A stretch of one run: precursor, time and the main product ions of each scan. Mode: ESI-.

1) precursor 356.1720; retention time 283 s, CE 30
|Product m/z|int|
|:-:|:-:|
|56.6235|760|
|61.9887|999|
|92.3914|567|
|94.8397|589|
|122.1177|688|
|129.5145|799|
|244.6085|619|

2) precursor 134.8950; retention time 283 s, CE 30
|Product m/z|int|
|:-:|:-:|
|134.0475|40|
|134.8671|90|
|134.8951|999|
|134.9214|5|
|135.0315|20|
|135.0455|15|

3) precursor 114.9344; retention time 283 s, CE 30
|Product m/z|int|
|:-:|:-:|
|71.0144|96|
|114.9345|999|

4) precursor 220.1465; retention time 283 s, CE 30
|Product m/z|int|
|:-:|:-:|
|97.0238|67|
|118.8688|68|
|162.1235|80|
|220.1475|999|

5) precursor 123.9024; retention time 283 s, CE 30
|Product m/z|int|
|:-:|:-:|
|67.9344|60|
|88.0776|62|
|94.0297|86|
|123.9024|999|

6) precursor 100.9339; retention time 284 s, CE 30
|Product m/z|int|
|:-:|:-:|
|57.0347|33|
|59.0140|54|
|73.0298|167|
|100.9339|999|

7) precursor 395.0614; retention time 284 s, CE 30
|Product m/z|int|
|:-:|:-:|
|128.9570|827|
|151.1661|763|
|172.9496|944|
|222.1500|999|
|249.8109|770|
|384.0315|769|
|388.3395|798|

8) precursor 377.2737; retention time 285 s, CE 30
|Product m/z|int|
|:-:|:-:|
|93.3696|706|
|116.9287|999|
|122.6962|653|
|136.2831|805|
|163.5779|728|
|232.0423|763|

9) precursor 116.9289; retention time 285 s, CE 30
|Product m/z|int|
|:-:|:-:|
|73.0298|10|
|99.9260|19|
|116.9289|999|

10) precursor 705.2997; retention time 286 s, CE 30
|Product m/z|int|
|:-:|:-:|
|85.0301|839|
|103.0406|999|
|251.0949|302|
|522.2346|235|

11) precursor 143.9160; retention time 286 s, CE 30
|Product m/z|int|
|:-:|:-:|
|99.9261|999|
|100.9341|88|
|143.9165|299|

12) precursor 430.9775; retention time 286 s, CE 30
|Product m/z|int|
|:-:|:-:|
|54.0524|177|
|116.9289|999|
|194.9065|398|

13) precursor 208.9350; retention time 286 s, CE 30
|Product m/z|int|
|:-:|:-:|
|76.9703|995|
|124.0450|438|
|191.0579|999|

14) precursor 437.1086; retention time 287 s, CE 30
|Product m/z|int|
|:-:|:-:|
|114.0623|933|
|187.0527|999|
|206.2548|820|

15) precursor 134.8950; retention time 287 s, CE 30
|Product m/z|int|
|:-:|:-:|
|99.9265|5|
|134.8951|999|

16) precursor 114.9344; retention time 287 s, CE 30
|Product m/z|int|
|:-:|:-:|
|45.8153|40|
|50.4891|45|
|54.9301|50|
|57.8491|46|
|72.5036|40|
|84.2210|39|
|101.3644|40|
|114.9345|999|

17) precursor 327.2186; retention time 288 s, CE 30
|Product m/z|int|
|:-:|:-:|
|171.1465|355|
|229.1450|999|
|283.2715|369|
|327.2154|529|

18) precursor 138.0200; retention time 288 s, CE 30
|Product m/z|int|
|:-:|:-:|
|136.8928|144|
|137.0247|263|
|137.8929|274|
|138.0201|999|

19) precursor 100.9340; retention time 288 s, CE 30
|Product m/z|int|
|:-:|:-:|
|55.0188|6|
|57.0347|35|
|59.0140|43|
|73.0297|128|
|100.9340|999|

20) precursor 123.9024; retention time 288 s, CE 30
|Product m/z|int|
|:-:|:-:|
|48.0912|59|
|123.9025|999|

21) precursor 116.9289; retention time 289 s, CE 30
|Product m/z|int|
|:-:|:-:|
|73.0297|9|
|99.9261|19|
|116.9289|999|

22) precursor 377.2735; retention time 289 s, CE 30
|Product m/z|int|
|:-:|:-:|
|76.5809|857|
|111.6281|782|
|116.9288|999|
|199.7323|800|
|223.1371|943|

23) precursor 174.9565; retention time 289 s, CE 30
|Product m/z|int|
|:-:|:-:|
|44.9984|201|
|85.0298|33|
|86.0332|43|
|112.0490|101|
|118.9663|88|
|130.0235|36|
|130.0593|139|
|146.9616|999|
|156.9456|43|
|174.9566|89|

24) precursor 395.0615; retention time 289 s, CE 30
|Product m/z|int|
|:-:|:-:|
|78.0577|899|
|116.9286|999|
|207.8076|897|

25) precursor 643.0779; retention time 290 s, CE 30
|Product m/z|int|
|:-:|:-:|
|75.3791|52|
|95.2848|68|
|116.9289|999|
|310.9292|62|

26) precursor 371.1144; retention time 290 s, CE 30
|Product m/z|int|
|:-:|:-:|
|151.0416|165|
|160.0542|399|
|175.0777|537|
|238.7944|160|
|282.0912|672|
|297.1124|999|
|327.1257|379|

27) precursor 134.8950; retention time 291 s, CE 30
|Product m/z|int|
|:-:|:-:|
|134.0475|35|
|134.8671|92|
|134.8951|999|
|135.0314|14|
|135.0456|10|

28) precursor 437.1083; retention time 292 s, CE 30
|Product m/z|int|
|:-:|:-:|
|53.5485|871|
|123.0830|798|
|149.4012|999|
|326.8703|828|

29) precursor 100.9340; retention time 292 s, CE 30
|Product m/z|int|
|:-:|:-:|
|57.0347|25|
|59.0140|39|
|73.0298|112|
|100.9340|999|

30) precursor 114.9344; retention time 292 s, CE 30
|Product m/z|int|
|:-:|:-:|
|55.3512|38|
|59.8692|43|
|71.0142|67|
|74.5392|39|
|75.5658|43|
|75.7111|38|
|114.9344|999|

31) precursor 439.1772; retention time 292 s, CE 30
|Product m/z|int|
|:-:|:-:|
|66.8638|116|
|72.2466|118|
|84.7413|117|
|96.0716|101|
|107.3695|118|
|108.2663|128|
|120.6193|101|
|439.1782|999|

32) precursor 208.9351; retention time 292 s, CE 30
|Product m/z|int|
|:-:|:-:|
|57.7320|803|
|59.0974|803|
|60.4469|813|
|75.1447|762|
|79.4076|883|
|84.9328|999|
|147.3823|830|
|151.8310|719|

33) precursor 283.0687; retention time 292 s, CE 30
|Product m/z|int|
|:-:|:-:|
|80.9654|999|
|84.0170|35|
|249.2092|41|

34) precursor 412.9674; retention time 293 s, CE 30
|Product m/z|int|
|:-:|:-:|
|119.0512|185|
|134.0383|114|
|143.9686|91|
|163.0408|999|
|193.0510|882|
|239.2941|97|
|288.0469|80|

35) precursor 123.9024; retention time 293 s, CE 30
|Product m/z|int|
|:-:|:-:|
|54.5256|79|
|65.1938|74|
|113.6483|67|
|123.9023|999|

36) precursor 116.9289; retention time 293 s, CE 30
|Product m/z|int|
|:-:|:-:|
|73.0298|10|
|99.9261|21|
|116.9289|999|

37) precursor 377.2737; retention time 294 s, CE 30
|Product m/z|int|
|:-:|:-:|
|55.1566|801|
|116.9290|999|
|157.2467|748|
|209.1215|821|
|366.2737|816|

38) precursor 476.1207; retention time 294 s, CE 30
|Product m/z|int|
|:-:|:-:|
|55.8058|188|
|61.9885|999|
|83.2714|174|
|127.5590|156|
|132.2942|170|
|138.5728|197|
|148.7227|174|
|429.2005|174|

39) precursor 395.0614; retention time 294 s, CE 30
|Product m/z|int|
|:-:|:-:|
|78.7062|663|
|116.9291|999|
|297.3860|703|

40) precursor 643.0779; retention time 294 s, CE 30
|Product m/z|int|
|:-:|:-:|
|91.0472|53|
|114.1198|50|
|116.9289|999|
|149.0455|66|
|283.2668|179|
|413.1223|64|
|480.3156|65|
|632.2392|59|

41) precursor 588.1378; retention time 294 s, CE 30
|Product m/z|int|
|:-:|:-:|
|70.1751|771|
|117.6721|770|
|166.7605|731|
|244.5721|754|
|329.0703|999|

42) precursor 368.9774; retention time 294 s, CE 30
|Product m/z|int|
|:-:|:-:|
|118.9925|140|
|142.0371|78|
|168.9898|999|

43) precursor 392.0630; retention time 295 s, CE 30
|Product m/z|int|
|:-:|:-:|
|56.9992|450|
|61.9887|999|
|90.0046|350|
|231.1339|392|

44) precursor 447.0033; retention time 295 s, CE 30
|Product m/z|int|
|:-:|:-:|
|61.9886|235|
|184.1513|192|
|269.0340|999|
|359.8685|198|

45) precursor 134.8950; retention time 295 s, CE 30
|Product m/z|int|
|:-:|:-:|
|46.9380|12|
|134.8951|999|

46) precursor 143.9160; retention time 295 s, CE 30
|Product m/z|int|
|:-:|:-:|
|44.0516|74|
|99.9262|999|
|143.9162|310|

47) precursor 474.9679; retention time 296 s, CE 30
|Product m/z|int|
|:-:|:-:|
|61.9887|999|
|68.9813|251|
|141.0129|259|
|289.2529|256|
|347.0141|336|

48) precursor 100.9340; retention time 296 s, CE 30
|Product m/z|int|
|:-:|:-:|
|55.0192|5|
|57.0348|23|
|59.0141|34|
|73.0297|90|
|100.9339|999|

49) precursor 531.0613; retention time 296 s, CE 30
|Product m/z|int|
|:-:|:-:|
|80.1081|200|
|116.9292|999|
|255.6421|243|
|339.1481|217|

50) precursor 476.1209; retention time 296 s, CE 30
|Product m/z|int|
|:-:|:-:|
|61.9885|999|
|90.7600|27|
|116.6249|31|
|154.6111|29|
|222.2329|27|
|356.1986|34|

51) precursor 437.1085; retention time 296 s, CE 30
|Product m/z|int|
|:-:|:-:|
|67.0012|719|
|74.1207|710|
|74.6251|845|
|117.7505|810|
|125.7808|761|
|168.3562|715|
|175.4297|903|
|196.5403|999|
|308.4368|746|
|361.7435|789|

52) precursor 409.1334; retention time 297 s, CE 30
|Product m/z|int|
|:-:|:-:|
|100.9337|605|
|116.9289|999|
|144.9895|374|
|154.9530|366|
|155.0946|347|
|355.1041|473|

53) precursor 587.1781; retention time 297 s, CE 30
|Product m/z|int|
|:-:|:-:|
|114.3787|210|
|129.0565|312|
|173.0460|999|

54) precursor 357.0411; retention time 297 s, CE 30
|Product m/z|int|
|:-:|:-:|
|58.9407|54|
|105.0308|46|
|295.0179|55|
|357.0412|999|

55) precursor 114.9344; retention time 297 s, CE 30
|Product m/z|int|
|:-:|:-:|
|71.0142|44|
|79.2285|37|
|87.1998|37|
|100.1535|39|
|107.2460|34|
|114.9346|999|

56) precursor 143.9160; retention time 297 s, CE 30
|Product m/z|int|
|:-:|:-:|
|70.0525|152|
|99.9261|869|
|100.9264|195|
|100.9338|999|
|143.9164|276|

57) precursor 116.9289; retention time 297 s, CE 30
|Product m/z|int|
|:-:|:-:|
|73.0298|8|
|99.9261|19|
|116.9289|999|

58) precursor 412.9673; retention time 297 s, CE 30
|Product m/z|int|
|:-:|:-:|
|119.0507|194|
|134.0377|155|
|145.0300|191|
|163.0405|833|
|175.0404|167|
|177.0560|183|
|193.0512|999|
|219.0666|118|
|235.0622|100|
|398.1026|117|

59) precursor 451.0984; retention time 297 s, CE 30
|Product m/z|int|
|:-:|:-:|
|72.0651|367|
|141.8278|325|
|157.8838|327|
|193.0514|835|
|255.2350|363|
|413.1274|999|
|414.1273|559|

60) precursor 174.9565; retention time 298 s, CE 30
|Product m/z|int|
|:-:|:-:|
|44.9984|209|
|85.0299|47|
|112.0492|126|
|116.9292|40|
|118.9663|88|
|130.0598|139|
|146.9617|999|
|155.9474|41|
|156.9447|42|
|174.9563|108|

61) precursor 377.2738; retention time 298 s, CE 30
|Product m/z|int|
|:-:|:-:|
|52.9288|192|
|106.1192|229|
|116.9287|999|
|205.9626|309|
|291.1984|579|
|309.2093|405|
|331.1811|440|
|358.8474|375|

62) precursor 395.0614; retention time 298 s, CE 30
|Product m/z|int|
|:-:|:-:|
|59.8128|968|
|66.8950|822|
|74.7733|770|
|118.6140|802|
|225.6554|999|
|246.5633|802|
|272.5554|859|
|280.6165|819|
|312.2356|830|

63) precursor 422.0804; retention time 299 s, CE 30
|Product m/z|int|
|:-:|:-:|
|61.0692|321|
|61.9886|999|
|67.0355|390|

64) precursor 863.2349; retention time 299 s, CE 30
|Product m/z|int|
|:-:|:-:|
|145.0302|550|
|237.0777|402|
|322.0914|356|
|335.0771|999|
|391.1017|356|
|409.1166|419|
|413.1261|559|

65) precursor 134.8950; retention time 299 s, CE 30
|Product m/z|int|
|:-:|:-:|
|99.9262|5|
|134.8951|999|

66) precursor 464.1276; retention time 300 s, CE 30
|Product m/z|int|
|:-:|:-:|
|60.3031|232|
|61.9887|999|
|100.4458|240|
|121.6612|191|
|123.7596|202|
|141.5317|221|
|190.3073|267|
|375.5709|216|

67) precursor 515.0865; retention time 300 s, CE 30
|Product m/z|int|
|:-:|:-:|
|308.7221|92|
|347.0116|999|
|348.0164|138|
|461.1006|161|

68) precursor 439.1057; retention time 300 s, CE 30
|Product m/z|int|
|:-:|:-:|
|54.0589|975|
|82.7785|999|
|162.4603|988|

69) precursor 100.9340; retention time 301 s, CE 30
|Product m/z|int|
|:-:|:-:|
|57.0348|21|
|59.0140|30|
|73.0297|75|
|100.9339|999|

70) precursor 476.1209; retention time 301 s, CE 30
|Product m/z|int|
|:-:|:-:|
|61.9885|999|
|81.1853|133|
|88.7684|118|
|156.2918|140|
|168.4526|118|
|182.0604|125|

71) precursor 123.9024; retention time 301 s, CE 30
|Product m/z|int|
|:-:|:-:|
|66.9714|57|
|94.0306|85|
|123.9026|999|

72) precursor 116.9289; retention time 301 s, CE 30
|Product m/z|int|
|:-:|:-:|
|73.0297|9|
|99.9261|20|
|116.9289|999|

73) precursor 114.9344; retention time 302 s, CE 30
|Product m/z|int|
|:-:|:-:|
|40.1281|48|
|46.2810|54|
|53.3759|48|
|53.8627|47|
|55.8263|54|
|67.7363|52|
|114.9345|999|

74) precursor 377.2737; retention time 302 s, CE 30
|Product m/z|int|
|:-:|:-:|
|74.7785|163|
|85.6451|170|
|88.4608|155|
|116.9288|999|
|148.1131|191|
|190.4780|163|
|291.1983|214|

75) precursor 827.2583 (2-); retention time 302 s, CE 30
|Product m/z|int|
|:-:|:-:|
|163.0408|264|
|169.3919|105|
|177.2416|116|
|193.0522|252|
|249.3004|118|
|335.0768|542|
|365.0898|165|
|409.1161|186|
|413.1235|999|
|745.3397|116|

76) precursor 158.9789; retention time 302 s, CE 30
|Product m/z|int|
|:-:|:-:|
|85.9935|181|
|102.9892|150|
|114.9893|339|
|130.9846|999|

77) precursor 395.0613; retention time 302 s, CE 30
|Product m/z|int|
|:-:|:-:|
|53.1910|788|
|54.8255|791|
|57.4208|999|
|206.8531|960|
|364.8344|932|

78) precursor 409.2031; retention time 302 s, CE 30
|Product m/z|int|
|:-:|:-:|
|94.1124|134|
|238.1208|183|
|273.0781|194|
|288.1881|159|
|381.8687|158|
|391.2372|220|
|409.2061|999|

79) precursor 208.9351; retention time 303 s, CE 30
|Product m/z|int|
|:-:|:-:|
|169.1905|999|

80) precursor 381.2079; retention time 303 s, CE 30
|Product m/z|int|
|:-:|:-:|
|55.4315|97|
|55.6250|98|
|76.6767|112|
|116.9290|109|
|312.1352|118|
|381.2110|999|

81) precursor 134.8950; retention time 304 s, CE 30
|Product m/z|int|
|:-:|:-:|
|134.0478|28|
|134.8670|103|
|134.8951|999|
|134.9157|5|
|134.9223|8|
|134.9393|6|
|135.0315|12|
|135.0458|10|

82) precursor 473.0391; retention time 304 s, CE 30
|Product m/z|int|
|:-:|:-:|
|57.0309|299|
|114.4281|298|
|214.5884|297|
|304.9670|914|
|347.0138|999|

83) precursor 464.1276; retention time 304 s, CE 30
|Product m/z|int|
|:-:|:-:|
|56.6763|183|
|58.7773|177|
|61.9885|999|
|75.7435|180|
|419.0541|241|
|456.9862|186|

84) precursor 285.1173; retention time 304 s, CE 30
|Product m/z|int|
|:-:|:-:|
|223.2073|8|
|241.2181|11|
|267.1980|7|
|269.0869|6|
|285.1174|999|

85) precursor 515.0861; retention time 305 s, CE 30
|Product m/z|int|
|:-:|:-:|
|55.7299|76|
|77.6900|87|
|92.9892|74|
|170.7118|74|
|347.0115|999|
|461.1000|150|

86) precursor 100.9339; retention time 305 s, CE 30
|Product m/z|int|
|:-:|:-:|
|57.0347|19|
|59.0140|20|
|73.0298|70|
|100.9340|999|

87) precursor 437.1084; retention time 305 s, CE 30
|Product m/z|int|
|:-:|:-:|
|82.8923|357|
|121.0966|425|
|269.0350|539|
|269.2882|393|
|325.0749|999|
|337.1087|870|
|353.1019|370|
|368.1267|523|

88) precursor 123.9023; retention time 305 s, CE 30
|Product m/z|int|
|:-:|:-:|
|43.3981|62|
|71.8177|58|
|73.9653|60|
|82.4189|52|
|89.6700|57|
|102.5827|58|
|123.9025|999|

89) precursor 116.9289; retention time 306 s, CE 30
|Product m/z|int|
|:-:|:-:|
|73.0299|7|
|99.9261|21|
|116.9290|999|

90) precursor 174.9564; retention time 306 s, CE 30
|Product m/z|int|
|:-:|:-:|
|44.9983|228|
|112.0491|154|
|146.9616|999|

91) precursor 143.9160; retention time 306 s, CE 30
|Product m/z|int|
|:-:|:-:|
|99.9261|999|
|100.9345|157|
|143.9163|351|

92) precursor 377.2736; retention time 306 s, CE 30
|Product m/z|int|
|:-:|:-:|
|56.0243|166|
|116.9289|999|
|179.1022|185|
|358.8474|280|

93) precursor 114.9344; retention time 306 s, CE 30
|Product m/z|int|
|:-:|:-:|
|45.1988|45|
|46.7387|37|
|54.6957|36|
|56.1328|43|
|71.0142|54|
|71.0505|41|
|73.8008|35|
|114.9346|999|

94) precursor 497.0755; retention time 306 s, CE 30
|Product m/z|int|
|:-:|:-:|
|188.9930|989|
|217.9896|999|
|274.8824|941|
|340.8929|844|
|404.0709|943|

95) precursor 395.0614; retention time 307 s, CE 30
|Product m/z|int|
|:-:|:-:|
|67.9876|205|
|116.9288|999|
|226.9875|847|
|269.0360|990|
|298.8834|229|
|349.0099|397|

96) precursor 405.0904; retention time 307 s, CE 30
|Product m/z|int|
|:-:|:-:|
|226.9881|942|
|269.0354|999|
|320.9662|233|
|321.0761|308|

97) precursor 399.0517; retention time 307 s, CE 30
|Product m/z|int|
|:-:|:-:|
|61.9029|56|
|164.8606|64|
|399.0526|999|

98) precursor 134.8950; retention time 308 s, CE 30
|Product m/z|int|
|:-:|:-:|
|134.0479|27|
|134.8670|96|
|134.8951|999|
|134.9223|7|
|134.9394|6|
|135.0318|10|
|135.0459|5|

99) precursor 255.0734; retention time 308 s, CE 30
|Product m/z|int|
|:-:|:-:|
|135.0095|999|
|175.1423|839|

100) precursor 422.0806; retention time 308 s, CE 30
|Product m/z|int|
|:-:|:-:|
|61.9885|999|
|63.8873|154|
|95.9079|146|
|115.0013|171|
|333.1849|193|

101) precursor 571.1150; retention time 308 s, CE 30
|Product m/z|int|
|:-:|:-:|
|331.0418|581|
|351.0497|975|
|371.0514|999|
|411.0652|878|
|565.2200|547|

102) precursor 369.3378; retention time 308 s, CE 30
|Product m/z|int|
|:-:|:-:|
|50.9625|92|
|66.9740|101|
|69.8934|93|
|87.0472|101|
|323.3352|158|
|369.3387|999|

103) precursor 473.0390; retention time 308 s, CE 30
|Product m/z|int|
|:-:|:-:|
|61.9888|305|
|120.1470|207|
|147.0955|187|
|304.9646|999|
|347.0130|719|
|419.0521|357|

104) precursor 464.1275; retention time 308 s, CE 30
|Product m/z|int|
|:-:|:-:|
|61.9885|999|
|113.9529|22|
|171.1164|23|
|203.0363|20|
|299.9948|21|
|419.0536|92|

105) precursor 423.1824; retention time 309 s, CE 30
|Product m/z|int|
|:-:|:-:|
|61.9888|263|
|231.0549|140|
|380.1278|185|
|423.1788|999|

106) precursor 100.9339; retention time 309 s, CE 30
|Product m/z|int|
|:-:|:-:|
|57.0348|12|
|59.0140|23|
|73.0297|61|
|100.9339|999|

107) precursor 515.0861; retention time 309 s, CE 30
|Product m/z|int|
|:-:|:-:|
|56.0514|52|
|347.0114|999|
|348.0123|82|
|461.0972|272|

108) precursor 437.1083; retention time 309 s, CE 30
|Product m/z|int|
|:-:|:-:|
|93.8597|67|
|135.9880|63|
|269.0346|999|
|270.0359|138|
|350.6632|67|
|401.1317|78|
|419.3662|96|

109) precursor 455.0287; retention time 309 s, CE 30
|Product m/z|int|
|:-:|:-:|
|298.2773|524|
|391.2356|999|
|409.2441|892|
|417.4606|427|

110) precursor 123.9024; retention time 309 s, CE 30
|Product m/z|int|
|:-:|:-:|
|50.8009|61|
|123.9026|999|

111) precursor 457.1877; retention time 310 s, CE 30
|Product m/z|int|
|:-:|:-:|
|50.5624|271|
|56.5663|301|
|60.6196|246|
|107.5750|247|
|111.2853|279|
|115.4294|268|
|145.2886|256|
|148.9373|268|
|201.5817|279|
|457.1920|999|

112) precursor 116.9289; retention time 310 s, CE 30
|Product m/z|int|
|:-:|:-:|
|73.0298|9|
|99.9261|20|
|116.9289|999|

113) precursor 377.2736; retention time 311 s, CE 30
|Product m/z|int|
|:-:|:-:|
|61.3732|247|
|71.8193|235|
|112.6521|263|
|116.9291|999|
|128.4216|281|

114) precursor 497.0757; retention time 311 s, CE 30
|Product m/z|int|
|:-:|:-:|
|78.0689|554|
|255.1464|557|
|441.0865|604|
|461.1029|999|

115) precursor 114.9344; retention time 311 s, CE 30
|Product m/z|int|
|:-:|:-:|
|42.0439|42|
|71.0143|64|
|114.9345|999|

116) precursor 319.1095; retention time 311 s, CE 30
|Product m/z|int|
|:-:|:-:|
|116.9296|175|
|133.3063|121|
|172.0410|999|
|172.4223|95|

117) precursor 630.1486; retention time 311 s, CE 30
|Product m/z|int|
|:-:|:-:|
|69.3143|816|
|70.5840|932|
|116.4304|911|
|132.1060|999|
|214.4804|834|
|285.2429|953|

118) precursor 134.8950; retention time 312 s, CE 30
|Product m/z|int|
|:-:|:-:|
|134.0477|25|
|134.8670|105|
|134.8951|999|
|134.9157|5|
|134.9223|7|
|134.9392|6|
|135.0316|11|
|135.0457|5|

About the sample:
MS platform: Thermo Orbitrap Exploris 120
This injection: material: sterilized milk culture; group: thermophile; strain: isolate CR2; treatment: thermophilic isolate inoculated, 55 C for 48 hours; method: negative ion mode; chromatography: Reversed phase; ACQUITY UPLC HSS T3 (150 x 2.1mm,1.8um)
Project: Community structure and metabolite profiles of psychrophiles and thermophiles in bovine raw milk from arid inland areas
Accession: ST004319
